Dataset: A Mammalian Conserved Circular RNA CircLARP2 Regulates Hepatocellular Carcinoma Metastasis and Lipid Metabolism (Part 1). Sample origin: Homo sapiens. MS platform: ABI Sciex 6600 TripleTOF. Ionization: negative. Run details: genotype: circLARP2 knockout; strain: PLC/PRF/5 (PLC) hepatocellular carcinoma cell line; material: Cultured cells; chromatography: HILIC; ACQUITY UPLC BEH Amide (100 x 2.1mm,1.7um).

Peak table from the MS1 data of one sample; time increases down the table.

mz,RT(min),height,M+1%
627.023,5.07,3.4e3,-
907.120,5.07,2.9e3,-
1182.084,5.07,2.0e3,-
855.088,5.07,1.6e3,-
468.557,5.07,1.3e3,-
1019.087,5.07,1.2e3,-
1047.062,5.07,1.2e3,-
472.036,5.08,7.8e3,-
579.114,5.08,5.8e3,-
904.020,5.08,4.4e3,-
661.116,5.08,4.3e3,-
1040.045,5.08,3.3e3,-
291.004,5.08,3.2e3,-
1194.095,5.08,2.0e3,-
1122.060,5.08,1.9e3,-
1150.998,5.08,1.6e3,-
876.038,5.08,1.4e3,-
1060.993,5.08,1.2e3,-
225.993,5.08,1.2e3,-
719.044,5.09,3.7e3,-
1029.583,5.09,3.2e3,-
637.054,5.09,3.0e3,-
709.025,5.09,1.8e3,-
1152.584,5.09,1.7e3,-
631.051,5.10,9.3e3,22
718.054,5.10,9.2e3,-
1167.059,5.10,8.7e3,11
179.056,5.10,5.9e3,-
988.571,5.10,4.1e3,-
1111.590,5.10,3.0e3,31
1003.551,5.10,3.0e3,-
1070.583,5.10,2.8e3,-
701.032,5.10,2.5e3,-
1167.562,5.10,2.4e3,-
386.816,5.10,2.4e3,-
1126.576,5.10,2.1e3,-
989.081,5.10,1.8e3,-
1092.044,5.10,1.7e3,-
627.010,5.10,1.6e3,-
1030.564,5.10,1.2e3,-
1128.066,5.11,3.6e3,-
713.773,5.11,1.5e3,-
63.848,5.11,1.5e3,-
305.877,5.11,1.3e3,-
1003.043,5.12,8.0e3,-
977.037,5.12,5.6e3,-
526.083,5.12,4.4e3,-
472.875,5.12,2.0e3,-
962.547,5.12,1.8e3,-
447.027,5.12,1.6e3,-
581.041,5.12,1.6e3,-
801.033,5.12,1.6e3,-
713.788,5.12,1.6e3,-
1182.991,5.12,1.6e3,-
1194.571,5.12,1.2e3,-
1153.580,5.12,1.2e3,-
954.554,5.13,3.6e3,-
212.042,5.13,2.8e3,-
1078.050,5.13,2.7e3,-
375.010,5.13,1.9e3,-
959.047,5.13,1.6e3,-
569.009,5.13,1.5e3,-
865.026,5.13,1.4e3,-
565.051,5.13,1.4e3,-
995.556,5.15,7.7e3,-
210.998,5.15,7.4e3,-
1134.055,5.15,6.6e3,-
1077.567,5.15,6.4e3,-
1159.560,5.15,5.9e3,84
308.029,5.15,5.2e3,-
726.046,5.15,5.0e3,-
1118.581,5.15,5.0e3,104
1037.070,5.15,4.8e3,-
890.053,5.15,4.1e3,-
1195.058,5.15,3.9e3,-
925.051,5.15,2.4e3,-
979.043,5.15,2.1e3,-
1129.555,5.15,2.0e3,-
463.006,5.15,1.8e3,-
473.040,5.15,1.7e3,-
468.561,5.15,1.6e3,-
455.003,5.15,1.5e3,-
1088.560,5.15,1.5e3,-
64.036,5.15,1.5e3,-
1018.981,5.15,1.5e3,-
719.354,5.15,1.5e3,-
222.328,5.16,5.8e3,-
293.043,5.16,4.3e3,-
644.038,5.16,3.3e3,-
815.010,5.16,2.2e3,-
1047.554,5.16,1.7e3,-
1048.040,5.16,1.4e3,-
1149.991,5.17,3.6e3,-
1096.018,5.17,2.7e3,-
619.012,5.17,2.6e3,-
965.050,5.17,2.3e3,-
1019.030,5.17,1.9e3,-
1152.031,5.17,1.1e3,-
883.573,5.17,1.1e3,-
308.098,5.17,1.1e3,-
549.304,5.18,8.0e3,-
720.071,5.18,7.3e3,-
884.074,5.18,3.2e3,-
839.037,5.18,2.0e3,-
921.548,5.18,1.9e3,-
1130.076,5.18,1.7e3,-
448.056,5.18,1.7e3,-
1039.783,5.18,1.3e3,-
638.063,5.19,5.9e3,-
1098.056,5.19,4.0e3,-
1179.721,5.19,3.7e3,-
526.993,5.19,3.4e3,-
1085.568,5.19,3.1e3,-
555.045,5.19,2.4e3,-
1058.996,5.19,2.2e3,-
63.865,5.19,1.7e3,-
390.649,5.19,1.7e3,-
64.039,5.19,1.5e3,-
719.373,5.19,1.1e3,-
882.059,5.20,7.9e3,-
838.552,5.20,4.5e3,-
1152.402,5.20,4.0e3,-
467.560,5.21,8.1e3,-
932.037,5.21,6.7e3,65
1167.562,5.21,5.5e3,-
1096.040,5.21,5.4e3,-
932.522,5.21,4.3e3,-
1152.729,5.21,4.1e3,-
973.545,5.21,3.4e3,-
1056.029,5.21,1.8e3,-
883.047,5.21,1.7e3,-
79.599,5.21,1.6e3,-
944.010,5.21,1.5e3,-
719.333,5.21,1.2e3,-
555.091,5.21,1.1e3,-
964.062,5.22,5.6e3,26
794.532,5.22,4.5e3,-
403.000,5.22,3.7e3,-
360.058,5.22,2.9e3,-
328.977,5.22,2.9e3,-
1137.530,5.22,2.8e3,-
809.021,5.22,2.8e3,-
632.057,5.22,2.5e3,-
1179.028,5.22,2.3e3,-
933.033,5.22,1.5e3,-
659.005,5.22,1.2e3,-
64.257,5.22,1.1e3,-
1070.393,5.22,1.1e3,-
554.040,5.23,8.6e3,-
427.022,5.23,8.5e3,-
905.002,5.23,4.7e3,-
987.018,5.23,3.8e3,29
1069.025,5.23,3.6e3,-
1180.049,5.23,3.5e3,-
1055.529,5.23,3.3e3,-
1178.553,5.23,2.7e3,71
1172.953,5.23,1.6e3,-
1152.359,5.23,1.4e3,-
390.662,5.23,1.3e3,-
795.517,5.23,1.3e3,-
1125.709,5.23,1.2e3,-
222.324,5.24,7.0e3,-
712.789,5.24,6.3e3,-
891.020,5.24,5.0e3,57
1096.530,5.24,4.0e3,-
187.026,5.24,3.9e3,-
690.985,5.24,3.3e3,-
891.539,5.24,2.5e3,-
444.980,5.24,2.0e3,-
850.500,5.24,1.5e3,-
947.039,5.24,1.3e3,85
99.008,5.24,1.2e3,-
319.039,5.24,1.2e3,-
922.080,5.24,1.2e3,-
729.030,5.24,1.2e3,-
843.046,5.24,1.2e3,-
96.262,5.24,1.1e3,-
772.106,5.24,1.1e3,-
973.035,5.25,7.1e3,20
1137.041,5.25,6.5e3,31
1014.033,5.25,4.9e3,42
1096.059,5.25,3.5e3,-
761.052,5.25,1.9e3,-
1153.047,5.25,1.7e3,-
433.018,5.25,1.6e3,-
839.049,5.25,1.2e3,-
768.020,5.25,1.2e3,-
1137.498,5.25,1.1e3,-
1190.017,5.25,1.1e3,-
1107.987,5.25,1.1e3,-
840.064,5.25,1.1e3,-
1178.039,5.26,4.7e3,-
433.031,5.26,3.0e3,-
576.006,5.26,2.9e3,-
741.008,5.26,2.8e3,-
184.059,5.26,2.7e3,-
758.087,5.26,2.5e3,-
430.062,5.26,2.2e3,-
679.039,5.26,2.0e3,-
1039.764,5.26,1.9e3,-
